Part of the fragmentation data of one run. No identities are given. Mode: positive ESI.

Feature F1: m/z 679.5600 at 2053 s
mass	623.3690	183.9991	661.4471	184.9862	567.2928	605.4030	623.9782	185.9945	607.3957	595.4069
Intensity	100	64	63	18	15	6	5	5	4	3

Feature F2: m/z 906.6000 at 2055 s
mass	888.7452	906.6052	646.5549	889.8119	607.7100	606.7011	721.6975	645.4852	847.7881	632.8525	633.6997	628.6984	283.0591	688.5204
Intensity	100	81	48	39	16	16	13	13	13	12	12	11	11	10

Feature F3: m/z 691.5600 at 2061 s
mass	184.0728	185.0765	186.0772
Intensity	100	27	11

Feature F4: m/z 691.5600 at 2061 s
mass	184.0229	185.0090	673.5546	186.0114	550.4916	635.4246
Intensity	100	33	21	14	4	4

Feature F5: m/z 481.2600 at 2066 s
mass	445.2554	425.2278	424.2675	369.1633	463.4235	446.2494	340.2505	368.1870	287.0886	453.3978
Intensity	100	52	19	12	9	7	6	6	5	3

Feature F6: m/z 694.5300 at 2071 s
mass	184.0072	185.0060	185.9961	336.1776	638.3900	676.4988	337.2946	570.4192	359.2073
Intensity	100	35	15	9	8	5	4	4	3

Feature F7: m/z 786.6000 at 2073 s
mass	184.0198	768.5901	601.5278	645.5483	522.3428	727.5002	632.5345	786.5903	185.0327	769.6253	743.5931	504.3336	725.5894	767.6458
Intensity	100	29	27	11	8	7	4	4	4	3	3	3	2	2

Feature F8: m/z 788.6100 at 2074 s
mass	603.5397	184.0181	647.5150	770.6306	604.1606	534.4969
Intensity	100	28	16	7	5	2

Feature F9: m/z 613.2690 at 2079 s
mass	596.2339	239.1643	557.3366	339.9601	595.6237	327.2603	594.7439	596.8516	488.5736	556.4601	501.3414
Intensity	100	48	26	18	16	9	6	5	3	3	2

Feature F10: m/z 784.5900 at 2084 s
mass	184.0031	643.5454	766.5757	482.3670	725.5059	599.4874	464.3289	723.4840	741.4824	767.5091	185.0022	784.5800
Intensity	100	20	20	7	6	6	4	4	3	3	3	2

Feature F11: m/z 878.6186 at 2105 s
mass	860.6254	579.5557	577.5090	536.4930	605.5522	819.4596	578.5278	861.7512	604.7206	183.9921	698.5214	554.5673	551.5317	695.5436
Intensity	100	31	26	26	24	16	12	7	6	5	5	4	3	3

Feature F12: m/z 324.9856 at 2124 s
mass	269.1485	307.3052	293.2455	283.2655	279.2711	306.3079	199.1178	241.2506	213.0831	251.2719	265.2260	255.2522	268.3089	211.2491
Intensity	100	91	44	27	27	21	20	17	16	15	12	10	9	9

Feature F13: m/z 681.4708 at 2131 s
mass	663.5059	561.3902	625.4177	543.3750	545.4164	557.5229	501.5123	597.4094	607.4838	259.1064	411.3006	519.5107	393.3186	624.4756
Intensity	100	51	34	34	25	15	11	9	7	6	5	4	4	4

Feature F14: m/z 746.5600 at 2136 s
mass	184.0163	184.9929	388.2402	605.5676	186.0157	728.4978	359.2346	386.2126
Intensity	100	19	12	7	7	5	3	3

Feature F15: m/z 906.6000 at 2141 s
mass	888.7095	646.6227	889.7684	605.6701	606.5300	896.9718	645.6160	765.6093	632.5705	846.6725	607.6420	780.8760	283.2269	311.2544
Intensity	100	58	49	36	33	26	24	24	22	19	19	15	14	14

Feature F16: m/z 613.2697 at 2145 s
mass	596.1271	557.3598	239.1618	339.9404	327.2430	501.3111	594.8942	556.4028	557.9684	269.1935	539.3032
Intensity	100	96	33	16	15	10	7	4	4	3	3

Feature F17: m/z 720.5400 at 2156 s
mass	184.0270	336.2124	385.2737	185.0278	702.5418	186.0300	364.2548	362.2273	579.5984	238.2140	357.2288
Intensity	100	63	32	26	16	10	6	5	3	3	3

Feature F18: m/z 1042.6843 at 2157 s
mass	556.5420	880.6171	718.6006	538.5634	1024.8043	882.9282
Intensity	100	36	22	15	9	2

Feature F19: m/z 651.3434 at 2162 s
mass	634.2104	295.2261	595.3561	321.9682	277.2266	341.2858	539.3439	632.6170	184.0172	634.9195	356.9923	459.3811	193.1611	594.3845
Intensity	100	80	49	38	8	5	4	3	3	3	3	2	2	2

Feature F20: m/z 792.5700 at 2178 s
mass	607.6178	651.5909	184.0601	606.6301	605.6126	774.6474	623.5367	733.5438	522.3949	650.5696	185.1093
Intensity	100	25	24	19	13	7	4	3	2	2	2

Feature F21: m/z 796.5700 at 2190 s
mass	184.0031	185.0265	655.6525	459.3265	778.5081	186.0259	779.5923	436.2582	611.5361	523.4583	737.5068	361.2716	551.5890	392.2954
Intensity	100	22	17	11	10	7	7	7	6	6	4	4	3	3

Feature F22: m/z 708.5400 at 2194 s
mass	184.0248	185.0340	350.2336	186.0379	359.2164	690.5039	652.5247
Intensity	100	33	21	14	7	4	3

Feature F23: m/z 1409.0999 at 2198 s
mass	889.5598	706.5412	703.5734	720.6490	705.6211	704.6022	887.6511	809.6656	717.6116	886.6467	685.5247
Intensity	100	74	60	9	8	6	3	3	3	2	2

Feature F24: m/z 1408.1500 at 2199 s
mass	704.5980	887.6724	705.5968	703.6119	888.6686	886.6693	718.7157	719.7225	885.9846	686.6311	1349.2030
Intensity	100	61	58	54	50	22	5	3	2	2	2

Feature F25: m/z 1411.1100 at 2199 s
mass	890.6564	707.5796	891.6530	704.6260	889.6691	706.5741	708.5925	705.6181	703.6147	721.5740	722.6434	720.6033	686.6996	718.6926
Intensity	100	79	77	63	45	45	41	39	33	10	5	5	3	3

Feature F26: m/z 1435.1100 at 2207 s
mass	915.6796	732.5995	703.6177	746.6349	914.7638	731.5728	704.6283	717.6580	730.6443	913.6599
Intensity	100	76	59	9	8	4	4	3	2	2

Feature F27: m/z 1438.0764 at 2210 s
mass	732.5824	706.5575	746.6206	720.5968	915.6378	917.6460	1379.0612	733.5787	734.5974	705.7242	889.7040	918.6455	916.6390	735.6287
Intensity	100	89	13	12	7	6	6	6	6	5	5	5	5	4

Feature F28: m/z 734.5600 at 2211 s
mass	184.0267	185.0029	186.0048
Intensity	100	25	10

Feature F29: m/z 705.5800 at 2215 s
mass	184.0374	185.0258	687.5881	186.0149
Intensity	100	33	18	14

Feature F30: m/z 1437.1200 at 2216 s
mass	916.7009	917.6716	733.6134	704.6284	734.5868	732.6245	703.6187	915.6824	705.6372	707.6430	731.6124	730.6547	706.5659	747.6185
Intensity	100	91	77	64	56	45	40	40	34	11	10	10	10	9

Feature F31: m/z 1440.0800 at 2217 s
mass	733.5709	707.5693	734.5688	706.5597	732.5682	708.5543	747.6024	721.5887	1381.0692	748.5905	720.6610	746.5735	722.5820	916.6990
Intensity	100	92	75	63	59	50	16	14	13	10	9	9	8	8

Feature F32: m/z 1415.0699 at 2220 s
mass	708.5643	707.5626	709.5635	706.5642	722.5819	721.5803	1356.0507	891.6201	723.5822	892.6854	890.6790	720.5787
Intensity	100	98	43	42	15	13	8	7	6	5	4	4

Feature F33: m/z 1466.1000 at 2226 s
mass	733.5531	734.5671	732.5428	747.5825	746.5824	760.6572	1407.0597	748.5650	916.6152	706.5951	917.6658	915.7169	758.5859	759.6008
Intensity	100	60	60	16	9	9	8	7	7	6	4	3	2	2

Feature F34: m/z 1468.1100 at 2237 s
mass	734.5618	735.5475	733.5521	948.6233	764.5533	765.5729	736.5538	732.5869	947.6466	703.5562	704.5835	748.6725	747.6653	749.6488
Intensity	100	79	79	37	36	35	32	27	27	24	22	14	11	10

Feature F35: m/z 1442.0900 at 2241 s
mass	734.5913	708.5759	735.5780	733.5947	707.5636	709.5894	736.6536	706.5723	710.5886	732.5894	748.6662	1383.1920	722.5826	749.5982
Intensity	100	95	89	70	69	67	26	24	22	21	16	15	14	12

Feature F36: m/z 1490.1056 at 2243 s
mass	758.5948	732.5608	772.5806	746.5770	1431.1027	941.6504	915.6472	733.5096	784.7174	783.6023
Intensity	100	94	16	14	8	6	5	4	2	2

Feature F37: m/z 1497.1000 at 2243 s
mass	765.5991	733.5649	764.5641	732.5660	747.6633	746.6067	778.6912	1438.1481	779.5848	916.7454	948.6737	791.6677	706.6202	794.6523
Intensity	100	90	82	81	12	12	11	10	10	6	6	5	4	4

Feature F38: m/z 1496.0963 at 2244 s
mass	764.5792	732.5704	746.6908	778.6929	790.5985	915.6710	947.7097	706.5685	1437.1042
Intensity	100	82	11	10	7	5	4	4	3

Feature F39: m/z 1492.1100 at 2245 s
mass	759.6127	733.5965	760.6219	732.5919	758.6039	734.6609	1433.0728	773.6414	747.6372	774.6179	746.5759	748.6128	772.7114	942.7201
Intensity	100	89	77	63	57	49	14	13	11	10	8	8	7	5

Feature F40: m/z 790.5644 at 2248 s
mass	605.5635	184.0085	649.5303	524.3123	606.2167
Intensity	100	36	13	3	3

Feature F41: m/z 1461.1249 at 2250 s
mass	941.6428	758.5809	703.6158	772.6573	915.6442	729.5790	732.6812	717.5948	942.4911	685.6028	754.6028	861.7264	755.6154	728.5970
Intensity	100	81	56	10	5	5	5	3	3	3	3	3	2	2

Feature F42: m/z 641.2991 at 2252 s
mass	624.2402	267.2273	584.3593	339.9865	585.3561	583.3656	623.0435	528.2811	249.2123	420.2362
Intensity	100	72	37	23	18	5	4	3	3	3

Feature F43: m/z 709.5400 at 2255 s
mass	184.0382	185.0173	186.0300	187.0385	625.4758	653.4147
Intensity	100	45	34	6	2	2

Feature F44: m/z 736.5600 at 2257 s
mass	184.0199	186.0156	185.0171	187.0128	188.0473	677.4742
Intensity	100	49	48	12	3	2

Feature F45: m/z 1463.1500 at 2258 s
mass	942.7791	943.6293	759.6843	760.6763	703.6915	758.7053	731.6896	704.6696	732.6366	733.7895	913.7737	705.7860	916.9382	829.7720
Intensity	100	79	66	51	37	34	30	28	21	19	17	15	13	11

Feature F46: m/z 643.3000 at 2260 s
mass	626.1920	267.2380	269.2287	268.2438	341.9581	340.9894	249.2223	339.9592	586.4498
Intensity	100	40	15	13	13	5	4	4	3

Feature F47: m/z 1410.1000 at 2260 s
mass	890.6421	706.5629	889.6342	707.5696	678.5852	704.6200	703.5892	732.6068	746.6859	720.6055	692.6266	721.6052	915.7458	1351.2430
Intensity	100	77	75	64	59	57	52	45	10	8	7	7	6	6

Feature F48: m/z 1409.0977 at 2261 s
mass	889.5839	706.5575	703.5804	720.5488	890.3768	717.5992	732.5627	704.5782	705.6264	677.5696	886.7153	685.6512	733.5886	1350.1129
Intensity	100	76	67	9	4	4	3	3	3	2	2	2	2	2

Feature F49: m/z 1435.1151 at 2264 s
mass	915.6320	732.5560	703.6033	746.5944	717.6119
Intensity	100	81	60	7	3

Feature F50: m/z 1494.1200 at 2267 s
mass	760.6126	761.6227	734.5980	733.6067	735.5911	759.6063	762.5969	732.5958	758.5983	736.6068	774.5878	775.6342	1435.1888	748.5918
Intensity	100	85	84	67	60	58	32	29	20	18	14	14	14	11

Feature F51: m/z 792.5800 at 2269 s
mass	184.0423	607.6132	184.9733	651.5875	606.6371	605.5877	623.5350	525.3530	733.5018	186.0258	526.3486
Intensity	100	36	10	7	7	5	4	3	3	3	2

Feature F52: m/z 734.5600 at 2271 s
mass	184.0208	184.9989	186.0098
Intensity	100	31	13

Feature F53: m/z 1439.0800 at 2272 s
mass	733.5840	732.5667	706.5784	707.5383	746.5903	1380.1199	721.5618	747.5641	720.5959	916.6217	915.6981	889.7556	890.6379	734.6579
Intensity	100	96	91	89	14	14	14	13	12	10	5	4	4	4

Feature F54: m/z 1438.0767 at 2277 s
mass	732.5824	706.5762	720.6699	746.6206	1379.0668	915.6926	889.6494	733.5374	705.9384	917.7429	707.3563
Intensity	100	90	14	13	7	6	6	4	4	3	2

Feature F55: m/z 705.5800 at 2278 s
mass	184.0323	184.9846	186.0336	687.6196
Intensity	100	33	13	12

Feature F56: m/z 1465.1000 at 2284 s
mass	733.5593	732.5638	747.6031	746.5939	1406.0746	916.6384	758.5573	759.6685	706.6248	707.6165	915.6122	734.4380
Intensity	100	95	14	13	7	6	5	5	4	4	4	2

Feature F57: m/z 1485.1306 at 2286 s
mass	965.6429	782.6125	703.6098	796.5984	733.6705	717.6871	753.6793	752.6868	702.7021	732.5515	966.3623	685.5522	783.6811	1426.1918
Intensity	100	95	54	9	5	4	4	4	3	3	3	3	3	2

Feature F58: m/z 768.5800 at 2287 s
mass	184.0290	185.0289	627.5610	186.0200	751.4807
Intensity	100	25	20	9	4

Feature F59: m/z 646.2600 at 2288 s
mass	629.3702	628.5859	637.1735	589.3504	364.1073	281.3003	590.3733	627.5355	336.2456	611.0058	308.2661	341.3750	342.9852	309.1045
Intensity	100	93	67	60	59	47	37	32	29	29	17	17	17	16

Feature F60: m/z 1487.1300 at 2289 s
mass	783.6674	966.6594	967.6770	704.5975	782.5480	784.6307	965.6975	705.6278	941.7159	754.5405	755.6425	758.5640	703.5756	729.6783
Intensity	100	81	80	74	69	48	46	44	37	34	32	29	27	24

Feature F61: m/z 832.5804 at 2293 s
mass	184.0401	772.5378	773.5248	647.6241	550.3179	771.8229	522.4365	648.6267	649.5345
Intensity	100	12	11	4	2	2	2	2	2

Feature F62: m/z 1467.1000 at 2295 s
mass	734.5961	733.5876	735.6002	732.5895	748.6012	747.6939	746.6614	1408.1887	760.6128	917.6947	749.5957	918.7462	759.6512	708.6302
Intensity	100	85	38	34	13	12	8	8	6	5	5	4	4	4

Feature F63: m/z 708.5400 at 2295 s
mass	184.0728	185.0765	186.0773
Intensity	100	27	12

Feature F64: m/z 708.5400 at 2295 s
mass	184.0218	185.0268	186.0079	652.4022
Intensity	100	31	14	4

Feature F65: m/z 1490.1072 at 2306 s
mass	758.5824	732.5640	772.5948	746.6043	941.6445	1431.0850	915.6399	733.4733
Intensity	100	92	13	10	7	6	5	2

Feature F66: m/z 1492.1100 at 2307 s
mass	759.6034	733.5970	760.5967	758.6086	732.5748	734.5862	773.6141	774.6469	772.6436	1433.1896	747.6504	748.6489	746.6214	916.6371
Intensity	100	91	68	63	57	53	14	14	12	10	8	7	7	5

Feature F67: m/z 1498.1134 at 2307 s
mass	766.5984	732.5707	746.6261	780.7169	915.6163	792.6104	1439.1453	949.7076	716.6290	706.6494
Intensity	100	51	11	10	6	5	5	3	2	2

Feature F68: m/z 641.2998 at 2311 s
mass	624.2291	267.2393	339.9883	249.2424	622.5754
Intensity	100	65	21	4	2

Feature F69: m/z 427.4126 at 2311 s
mass	335.2802	111.0709	353.3407	409.3781	125.0972	97.0766	139.0762	153.1609	337.3506	209.1376	223.1845	237.2560	195.1006	167.0758
Intensity	100	62	52	52	49	44	37	34	33	32	31	30	28	26

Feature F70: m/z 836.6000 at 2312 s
mass	184.0117	651.5623	184.9985	186.0166	523.4398
Intensity	100	37	21	4	2

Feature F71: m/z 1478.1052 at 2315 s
mass	758.5764	720.5587	746.5812	732.6141	772.5889	734.5665	941.6775	1419.0808	903.5873	760.6631	759.7103	719.5900
Intensity	100	89	18	15	14	12	6	5	4	4	3	2

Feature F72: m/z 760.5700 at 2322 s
mass	184.0338	185.0177	185.9984
Intensity	100	27	11

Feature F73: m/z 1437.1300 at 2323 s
mass	915.6378	732.5604	705.6287	746.6211	704.7148	733.5321	916.5930	719.7541	917.6729	835.6854	1378.1945	759.6732	734.7269	678.5029
Intensity	100	98	70	10	9	8	6	5	5	3	3	3	3	3

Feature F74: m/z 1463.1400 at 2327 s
mass	758.5585	941.6295	705.5900	772.6774	759.5701	704.7360	942.6089	719.6984	943.7179	861.7238
Intensity	100	84	53	9	6	5	5	4	3	3

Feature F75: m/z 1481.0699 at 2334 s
mass	759.7100	721.6534	722.7017	760.6366	720.5593	758.5693	761.6322	723.5507	1422.0538	748.7488	774.7188	773.7787	905.7052	733.7075
Intensity	100	90	69	49	34	31	30	27	26	20	15	13	12	12

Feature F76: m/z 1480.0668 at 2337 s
mass	759.5894	721.5927	760.6364	720.6134	758.5931	722.5914	747.6848	735.6747	773.6628	734.7481	746.7672	732.5858	733.6005	774.7412
Intensity	100	82	76	58	56	44	19	15	14	12	12	10	10	9

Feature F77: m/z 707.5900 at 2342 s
mass	184.0281	185.0326	186.0367	689.6158
Intensity	100	29	10	6

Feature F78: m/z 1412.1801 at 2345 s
mass	706.6106	705.6165	707.7178	889.6694	890.6678	888.6874	720.6769	721.6746	719.6451
Intensity	100	53	52	52	43	14	5	3	2

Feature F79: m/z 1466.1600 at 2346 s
mass	760.6158	759.6291	943.6864	707.6177	706.6270	942.7079	944.7159	758.5817	761.6102	733.5937	708.6013	734.5942	732.5925	705.7628
Intensity	100	90	81	66	60	49	45	39	37	36	27	26	23	19

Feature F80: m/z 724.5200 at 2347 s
mass	365.2552	364.2435	366.2608	706.5507	360.2562	361.2561	359.2641	668.3781	583.5488	267.2527
Intensity	100	73	55	35	31	24	18	8	5	2

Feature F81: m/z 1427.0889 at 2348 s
mass	721.6548	904.7109	707.5790	706.6304	720.6998	905.7717	722.6695	705.6884	903.7322	1368.2401	735.6782	719.7715	736.6605	734.8876
Intensity	100	79	74	61	50	49	44	35	34	9	5	4	4	3

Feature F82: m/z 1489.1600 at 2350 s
mass	784.6261	967.6924	705.6230	783.6852	798.7362	782.6898	966.8055	719.7233	785.5908	706.5498	968.6292	888.8003	704.7797
Intensity	100	74	47	7	6	5	5	3	3	3	3	2	2

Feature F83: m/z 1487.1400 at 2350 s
mass	782.6075	965.6772	705.6284	967.7083	784.6768	703.6133	796.6549	966.6865	781.6804	719.7220	780.7316	783.6825	885.8116
Intensity	100	89	49	15	12	9	8	4	4	3	3	2	2

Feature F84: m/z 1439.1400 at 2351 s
mass	733.5815	706.6149	916.6738	732.5848	917.7488	734.5862	707.6267	705.6421	915.6812	747.6198	1380.0519	748.5762	721.6566	746.6985
Intensity	100	70	66	59	53	44	41	36	28	12	5	4	4	4

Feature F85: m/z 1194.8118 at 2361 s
mass	841.3674	785.4156	729.3055	731.4741	897.4543	675.3940	619.3254	563.2612	784.7716	787.4794	953.5381	899.7305	843.5972	842.1520
Intensity	100	93	65	63	54	39	22	21	15	14	13	12	11	5

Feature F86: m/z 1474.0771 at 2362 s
mass	716.5485	758.6317	784.5995	690.6335	768.6128	742.6561	732.6094	769.6788	952.6951	951.7021	772.7128	730.5745	759.6754	706.6222
Intensity	100	85	67	65	36	21	20	19	17	15	13	13	13	12

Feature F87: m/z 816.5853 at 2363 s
mass	184.0454	631.5967	550.3559	675.5665	506.3712	756.5507
Intensity	100	28	16	13	4	2

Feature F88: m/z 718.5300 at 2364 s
mass	577.5151	184.0074	576.5509	575.5414	556.5367	578.2440
Intensity	100	16	14	9	9	4

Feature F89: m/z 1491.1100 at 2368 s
mass	759.5829	758.6120	733.5925	732.5760	785.6129	784.5850	968.7001	969.6990	706.5730	786.6545	707.5784	967.7426	746.6578	1432.2008
Intensity	100	98	95	94	49	36	32	30	28	26	19	16	14	14

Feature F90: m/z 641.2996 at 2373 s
mass	624.2394	267.2155	339.9965	585.4205	584.3690	622.9233	249.2049	570.5126	267.8330	529.3479
Intensity	100	65	20	18	7	5	3	2	2	2

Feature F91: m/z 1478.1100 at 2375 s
mass	758.5936	720.5682	746.5781	732.5876	772.6765	734.6107	1419.1511	760.6433	903.7184	941.6974	759.5314
Intensity	100	84	31	28	14	12	8	6	5	3	2

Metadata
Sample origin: Homo sapiens
MS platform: LTQ Orbitrap Velos
Preparation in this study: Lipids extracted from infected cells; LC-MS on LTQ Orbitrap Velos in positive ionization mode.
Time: 72 h post-infection
Dose: MOI 5
Method: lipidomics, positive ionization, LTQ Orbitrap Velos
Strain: 2B4
Treatment: icSARS-CoV infection
Material: cells
Dataset: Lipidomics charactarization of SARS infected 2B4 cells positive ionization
